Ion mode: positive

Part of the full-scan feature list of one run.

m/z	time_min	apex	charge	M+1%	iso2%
649.475	15.70	4.3e1	-	-	-
487.378	15.71	1.3e2	-	-	-
478.425	15.71	1.1e2	-	-	-
448.376	15.71	7.6e1	-	-	-
626.549	15.71	7.0e1	-	-	-
471.369	15.71	6.4e1	-	-	-
384.343	15.71	6.0e1	-	-	-
442.423	15.71	5.8e1	-	-	-
431.336	15.71	5.4e1	-	-	-
541.545	15.71	5.3e1	-	-	-
647.626	15.71	4.6e1	-	-	-
537.410	15.71	3.4e1	-	-	-
432.340	15.71	3.3e1	-	-	-
616.576	15.72	1.1e2	-	-	-
504.435	15.72	1.0e2	-	-	-
182.961	15.72	1.0e2	-	-	-
530.453	15.72	9.5e1	-	-	-
488.404	15.72	7.9e1	-	-	-
501.408	15.72	7.9e1	-	-	-
605.563	15.72	7.6e1	-	-	-
515.428	15.72	7.5e1	-	-	-
676.669	15.72	6.6e1	-	-	-
371.283	15.72	5.5e1	-	-	-
446.335	15.72	5.5e1	-	-	-
610.517	15.72	5.3e1	-	-	-
553.443	15.72	4.7e1	-	-	-
663.661	15.72	3.8e1	-	-	-
424.364	15.73	1.3e2	-	-	-
410.350	15.73	1.2e2	-	-	-
447.362	15.73	1.2e2	-	-	-
459.357	15.73	1.0e2	-	-	-
589.532	15.73	1.0e2	-	-	-
182.964	15.73	9.8e1	-	-	-
443.332	15.73	9.6e1	-	-	-
495.463	15.73	9.4e1	-	-	-
456.448	15.73	8.4e1	-	-	-
499.391	15.73	7.8e1	-	-	-
609.599	15.73	7.6e1	-	-	-
357.261	15.73	7.5e1	-	-	-
595.590	15.73	7.4e1	-	-	-
621.610	15.73	7.2e1	-	-	-
397.338	15.73	6.3e1	-	-	-
394.338	15.73	6.0e1	-	-	-
429.314	15.73	5.9e1	-	-	-
666.677	15.73	4.8e1	-	-	-
341.274	15.73	4.4e1	-	-	-
612.638	15.73	3.9e1	-	-	-
485.490	15.73	3.9e1	-	-	-
141.983	15.74	1.2e2	-	-	-
628.538	15.74	1.2e2	-	-	-
577.546	15.74	1.0e2	-	-	-
186.978	15.74	8.9e1	-	-	-
377.298	15.74	6.0e1	-	-	-
514.420	15.74	5.7e1	-	-	-
696.620	15.74	5.4e1	-	-	-
623.629	15.74	5.4e1	-	-	-
513.523	15.74	4.8e1	-	-	-
523.492	15.74	1.2e2	-	-	-
632.596	15.74	1.1e2	-	-	-
624.636	15.74	8.4e1	-	-	-
599.512	15.74	8.1e1	-	-	-
631.574	15.74	6.3e1	-	-	-
513.514	15.74	6.0e1	-	-	-
494.806	15.74	4.6e1	-	-	-
145.955	15.74	4.0e1	-	-	-
517.433	15.75	9.2e1	-	-	-
617.570	15.75	8.0e1	-	-	-
380.328	15.75	6.8e1	-	-	-
384.349	15.75	6.5e1	-	-	-
703.533	15.75	6.3e1	-	-	-
653.535	15.75	5.1e1	-	-	-
716.543	15.75	4.8e1	-	-	-
486.492	15.75	4.7e1	-	-	-
689.548	15.75	4.6e1	-	-	-
495.368	15.75	3.2e1	-	-	-
542.444	15.76	1.3e2	-	-	-
521.472	15.76	1.2e2	-	-	-
563.525	15.76	1.1e2	-	-	-
607.587	15.76	9.3e1	-	-	-
419.326	15.76	7.3e1	-	-	-
674.646	15.76	5.6e1	-	-	-
678.255	15.76	4.4e1	-	-	-
352.286	15.76	4.3e1	-	-	-
760.577	15.76	4.1e1	-	-	-
149.949	15.76	3.7e1	-	-	-
512.411	15.77	1.1e2	-	-	-
615.489	15.77	1.1e2	-	-	-
511.494	15.77	1.0e2	-	-	-
519.452	15.77	9.4e1	-	-	-
545.474	15.77	8.9e1	-	-	-
612.515	15.77	8.2e1	-	-	-
422.360	15.77	7.4e1	-	-	-
528.537	15.77	5.3e1	-	-	-
480.438	15.78	1.3e2	-	-	-
518.460	15.78	1.2e2	-	-	-
499.402	15.78	1.0e2	-	-	-
509.473	15.78	9.9e1	-	-	-
365.281	15.78	5.9e1	-	-	-
371.289	15.78	5.3e1	-	-	-
442.424	15.78	4.8e1	-	-	-
682.611	15.78	4.5e1	-	-	-
669.585	15.78	3.9e1	-	-	-
658.511	15.79	1.2e2	-	-	-
363.269	15.79	7.3e1	-	-	-
469.443	15.79	5.1e1	-	-	-
367.309	15.79	4.9e1	-	-	-
660.488	15.79	4.4e1	-	-	-
406.338	15.79	4.1e1	-	-	-
619.423	15.79	3.6e1	-	-	-
677.673	15.79	3.5e1	-	-	-
432.347	15.79	3.1e1	-	-	-
512.512	15.80	1.3e2	-	-	-
466.416	15.80	1.3e2	-	-	-
505.436	15.80	1.1e2	-	-	-
561.505	15.80	9.3e1	-	-	-
675.638	15.80	4.9e1	-	-	-
549.503	15.80	1.3e2	-	-	-
539.522	15.80	1.1e2	-	-	-
401.283	15.80	1.1e2	-	-	-
593.570	15.80	9.8e1	-	-	-
419.329	15.80	8.1e1	-	-	-
462.386	15.80	7.4e1	-	-	-
555.562	15.80	5.7e1	-	-	-
698.601	15.80	5.2e1	-	-	-
661.629	15.80	4.2e1	-	-	-
563.514	15.81	1.3e2	-	-	-
535.492	15.81	1.2e2	-	-	-
610.623	15.81	1.1e2	1	42	-
646.616	15.81	1.0e2	1	54	-
411.360	15.81	9.4e1	-	-	-
243.882	15.81	8.5e1	-	-	-
663.643	15.81	5.4e1	-	-	-
667.570	15.81	4.8e1	-	-	-
718.696	15.81	3.8e1	-	-	-
653.663	15.81	3.4e1	-	-	-
537.513	15.82	1.2e2	-	-	-
632.605	15.82	1.1e2	-	-	-
476.408	15.82	9.7e1	-	-	-
357.255	15.82	9.0e1	-	-	-
692.634	15.82	8.8e1	-	-	-
540.434	15.82	6.6e1	-	-	-
700.561	15.82	6.4e1	-	-	-
567.459	15.82	6.2e1	-	-	-
674.662	15.82	5.2e1	-	-	-
747.565	15.82	5.1e1	-	-	-
500.517	15.82	4.4e1	-	-	-
581.461	15.82	4.4e1	-	-	-
322.296	15.82	3.5e1	-	-	-
527.429	15.83	1.1e2	-	-	-
584.491	15.83	1.1e2	-	-	-
511.486	15.83	9.5e1	-	-	-
638.651	15.83	7.3e1	-	-	-
658.620	15.83	7.2e1	-	-	-
635.617	15.83	6.7e1	-	-	-
375.264	15.83	5.4e1	-	-	-
582.483	15.83	5.3e1	-	-	-
630.466	15.83	4.4e1	-	-	-
149.951	15.83	4.3e1	-	-	-
383.332	15.83	4.1e1	-	-	-
327.260	15.83	3.9e1	-	-	-
584.618	15.83	3.6e1	-	-	-
704.694	15.83	3.6e1	-	-	-
632.599	15.84	1.3e2	1	60	-
438.384	15.84	1.3e2	-	-	-
612.524	15.84	1.1e2	-	-	-
533.466	15.84	1.0e2	-	-	-
659.520	15.84	8.0e1	-	-	-
377.292	15.84	7.7e1	-	-	-
597.605	15.84	6.5e1	-	-	-
394.346	15.84	6.1e1	-	-	-
457.343	15.84	6.0e1	-	-	-
339.268	15.84	4.4e1	-	-	-
420.344	15.84	4.3e1	-	-	-
398.221	15.84	3.3e1	-	-	-
498.495	15.85	1.2e2	-	-	-
553.544	15.85	1.1e2	-	-	-
642.549	15.85	1.1e2	-	-	-
443.334	15.85	9.9e1	-	-	-
515.419	15.85	8.3e1	-	-	-
555.445	15.85	7.0e1	-	-	-
714.582	15.85	6.8e1	-	-	-
744.569	15.85	6.1e1	-	-	-
284.911	15.85	5.7e1	-	-	-
396.224	15.85	5.3e1	-	-	-
707.506	15.85	4.2e1	-	-	-
417.318	15.85	3.7e1	-	-	-
453.784	15.85	3.6e1	-	-	-
398.360	15.85	3.2e1	-	-	-
423.353	15.85	1.3e2	-	-	-
615.513	15.85	1.2e2	-	-	-
630.586	15.85	9.9e1	-	-	-
624.628	15.85	9.6e1	-	-	-
488.402	15.85	8.0e1	-	-	-
470.458	15.85	7.9e1	-	-	-
456.438	15.85	7.3e1	-	-	-
644.612	15.85	7.3e1	-	-	-
703.552	15.85	6.7e1	-	-	-
284.907	15.85	6.5e1	-	-	-
672.636	15.85	6.3e1	-	-	-
472.478	15.85	3.9e1	-	-	-
688.532	15.85	3.8e1	-	-	-
834.620	15.85	3.2e1	-	-	-
406.929	15.86	1.3e2	-	-	-
521.477	15.86	1.1e2	-	-	-
453.400	15.86	1.1e2	-	-	-
479.422	15.86	1.1e2	-	-	-
662.649	15.86	1.0e2	-	-	-
397.216	15.86	9.3e1	-	-	-
559.494	15.86	8.5e1	-	-	-
643.542	15.86	8.0e1	-	-	-
407.333	15.86	7.2e1	-	-	-
525.405	15.86	7.1e1	-	-	-
676.660	15.86	6.9e1	-	-	-
654.571	15.86	6.9e1	-	-	-
408.354	15.86	6.6e1	-	-	-
657.570	15.86	6.5e1	-	-	-
353.289	15.86	6.3e1	-	-	-
569.579	15.86	5.5e1	-	-	-
412.375	15.86	5.5e1	-	-	-
726.648	15.86	4.7e1	-	-	-
760.566	15.86	3.8e1	-	-	-
795.539	15.86	3.5e1	-	-	-
495.362	15.86	3.4e1	-	-	-
680.709	15.86	3.1e1	-	-	-
602.557	15.87	1.3e2	-	-	-
658.503	15.87	1.2e2	-	-	-
598.512	15.87	1.1e2	-	-	-
462.391	15.87	8.6e1	-	-	-
581.582	15.87	7.8e1	-	-	-
616.463	15.87	7.8e1	-	-	-
431.328	15.87	7.1e1	-	-	-
429.313	15.87	6.4e1	-	-	-
413.374	15.87	6.0e1	-	-	-
351.269	15.87	5.9e1	-	-	-
393.312	15.87	5.7e1	-	-	-
354.293	15.87	5.2e1	-	-	-
395.337	15.87	4.5e1	-	-	-
102.091	15.87	3.9e1	-	-	-
354.190	15.87	3.3e1	-	-	-
452.401	15.88	1.2e2	-	-	-
357.260	15.88	1.0e2	-	-	-
557.454	15.88	1.0e2	-	-	-
464.407	15.88	1.0e2	-	-	-
436.368	15.88	9.1e1	-	-	-
515.423	15.88	8.5e1	-	-	-
450.381	15.88	8.4e1	-	-	-
591.567	15.88	8.3e1	-	-	-
539.427	15.88	6.7e1	-	-	-
639.516	15.88	5.4e1	-	-	-
616.567	15.89	1.2e2	-	-	-
446.340	15.89	6.0e1	-	-	-
742.603	15.89	4.0e1	-	-	-
675.656	15.89	3.9e1	-	-	-
683.619	15.89	3.8e1	-	-	-
756.646	15.89	3.6e1	-	-	-
636.638	15.90	1.2e2	-	-	-
511.493	15.90	1.1e2	-	-	-
530.449	15.90	9.6e1	-	-	-
642.566	15.90	9.5e1	-	-	-
613.515	15.90	7.5e1	-	-	-
509.390	15.90	6.3e1	-	-	-
405.318	15.90	5.7e1	-	-	-
567.443	15.90	4.3e1	-	-	-
282.277	15.90	3.2e1	-	-	-
567.558	15.91	1.1e2	-	-	-
491.419	15.91	9.9e1	-	-	-
599.496	15.91	9.6e1	-	-	-
505.441	15.91	8.5e1	-	-	-
641.539	15.91	7.9e1	-	-	-
706.710	15.91	3.6e1	-	-	-
435.358	15.91	1.4e2	-	-	-
556.450	15.91	1.3e2	-	-	-
636.628	15.91	1.2e2	-	-	-
596.607	15.91	1.2e2	-	-	-
517.439	15.91	1.1e2	-	-	-
525.511	15.91	1.1e2	-	-	-
646.622	15.91	1.0e2	-	-	-
746.571	15.91	9.9e1	-	-	-
436.374	15.91	9.0e1	-	-	-
391.286	15.91	8.8e1	-	-	-
472.363	15.91	4.7e1	-	-	-
428.401	15.91	3.8e1	-	-	-
451.385	15.92	1.3e2	-	-	-
421.346	15.92	1.2e2	-	-	-
553.539	15.92	1.2e2	-	-	-
601.534	15.92	7.9e1	-	-	-
640.561	15.92	7.5e1	-	-	-
474.378	15.92	7.4e1	-	-	-
583.497	15.92	7.2e1	-	-	-
701.570	15.92	7.1e1	-	-	-
528.547	15.92	5.6e1	-	-	-
688.667	15.92	5.3e1	-	-	-
639.648	15.92	4.1e1	-	-	-
424.360	15.93	1.2e2	-	-	-
544.471	15.93	1.0e2	-	-	-
490.418	15.93	1.0e2	-	-	-
363.269	15.93	9.1e1	-	-	-
502.418	15.93	8.8e1	-	-	-
611.503	15.93	7.4e1	-	-	-
431.329	15.93	6.3e1	-	-	-
394.342	15.93	6.3e1	-	-	-
790.594	15.93	5.5e1	-	-	-
453.406	15.94	1.3e2	-	-	-
466.417	15.94	1.3e2	-	-	-
616.577	15.94	9.6e1	-	-	-
533.374	15.94	5.8e1	-	-	-
635.629	15.94	5.6e1	-	-	-
336.289	15.94	4.7e1	-	-	-
215.122	15.94	3.2e1	-	-	-
632.591	15.95	1.2e2	-	-	-
357.260	15.95	1.1e2	-	-	-
439.392	15.95	1.1e2	-	-	-
607.574	15.95	1.1e2	-	-	-
457.344	15.95	9.6e1	-	-	-
559.490	15.95	8.4e1	-	-	-
243.884	15.95	6.9e1	-	-	-
663.464	15.95	4.9e1	-	-	-
669.572	15.95	4.7e1	-	-	-
513.524	15.95	4.6e1	-	-	-
472.372	15.95	4.3e1	-	-	-
760.580	15.95	4.3e1	-	-	-
602.548	15.96	1.3e2	-	-	-
571.473	15.96	1.1e2	-	-	-
561.502	15.96	1.0e2	-	-	-
616.471	15.96	9.1e1	-	-	-
427.379	15.96	9.0e1	-	-	-
664.669	15.96	8.5e1	-	-	-
458.352	15.96	5.3e1	-	-	-
501.401	15.96	1.1e2	-	-	-
702.540	15.96	1.1e2	-	-	-
409.348	15.96	8.6e1	-	-	-
670.596	15.96	7.9e1	-	-	-
380.323	15.96	7.8e1	-	-	-
674.655	15.96	7.7e1	-	-	-
555.564	15.96	7.4e1	-	-	-
678.669	15.96	6.4e1	-	-	-
625.647	15.96	5.4e1	-	-	-
716.546	15.96	5.2e1	-	-	-
417.307	15.96	5.2e1	-	-	-
461.377	15.97	1.4e2	-	-	-
478.421	15.97	1.1e2	-	-	-
411.360	15.97	1.1e2	-	-	-
605.566	15.97	1.1e2	-	-	-
513.416	15.97	1.1e2	-	-	-
610.609	15.97	1.0e2	-	-	-
676.656	15.97	8.1e1	-	-	-
407.332	15.97	7.1e1	-	-	-
434.358	15.97	6.8e1	-	-	-
644.496	15.97	6.3e1	-	-	-
653.548	15.97	5.9e1	-	-	-
674.489	15.97	5.3e1	-	-	-
584.604	15.97	4.9e1	-	-	-
1118.411	15.97	3.6e1	-	-	-
622.622	15.98	1.2e2	-	-	-
491.424	15.98	1.2e2	-	-	-
335.273	15.98	1.2e2	-	-	-
467.417	15.98	1.2e2	-	-	-
521.468	15.98	1.1e2	-	-	-
425.367	15.98	1.1e2	-	-	-
595.596	15.98	6.8e1	-	-	-
355.288	15.98	6.0e1	-	-	-
611.495	15.98	5.4e1	-	-	-
420.348	15.98	5.1e1	-	-	-
442.423	15.98	4.9e1	-	-	-
751.523	15.98	4.4e1	-	-	-
700.677	15.98	4.2e1	-	-	-
322.293	15.98	4.2e1	-	-	-
493.436	15.99	1.0e2	-	-	-
539.530	15.99	1.0e2	-	-	-
599.488	15.99	9.0e1	-	-	-
672.623	15.99	8.2e1	-	-	-
659.516	15.99	8.2e1	-	-	-
511.402	15.99	6.9e1	-	-	-
413.371	15.99	6.2e1	-	-	-
577.532	16.00	1.4e2	-	-	-
496.475	16.00	1.3e2	-	-	-
582.585	16.00	1.3e2	-	-	-
541.433	16.00	8.3e1	-	-	-
497.482	16.00	7.1e1	-	-	-
556.570	16.00	5.1e1	-	-	-
677.649	16.00	5.0e1	-	-	-
665.674	16.00	4.3e1	-	-	-
381.324	16.00	3.9e1	-	-	-
612.645	16.00	3.5e1	-	-	-
646.616	16.01	1.2e2	-	-	-
469.358	16.01	8.1e1	-	-	-
481.445	16.01	7.9e1	-	-	-
625.528	16.01	6.6e1	-	-	-
285.297	16.01	5.4e1	-	-	-
611.620	16.01	5.2e1	-	-	-
452.397	16.02	1.3e2	-	-	-
591.547	16.02	1.3e2	-	-	-
616.567	16.02	1.3e2	-	-	-
577.544	16.02	1.1e2	-	-	-
479.425	16.02	1.1e2	-	-	-
519.455	16.02	1.0e2	-	-	-
518.454	16.02	9.5e1	-	-	-
644.599	16.02	9.1e1	-	-	-
621.608	16.02	8.6e1	-	-	-
409.351	16.02	8.5e1	-	-	-
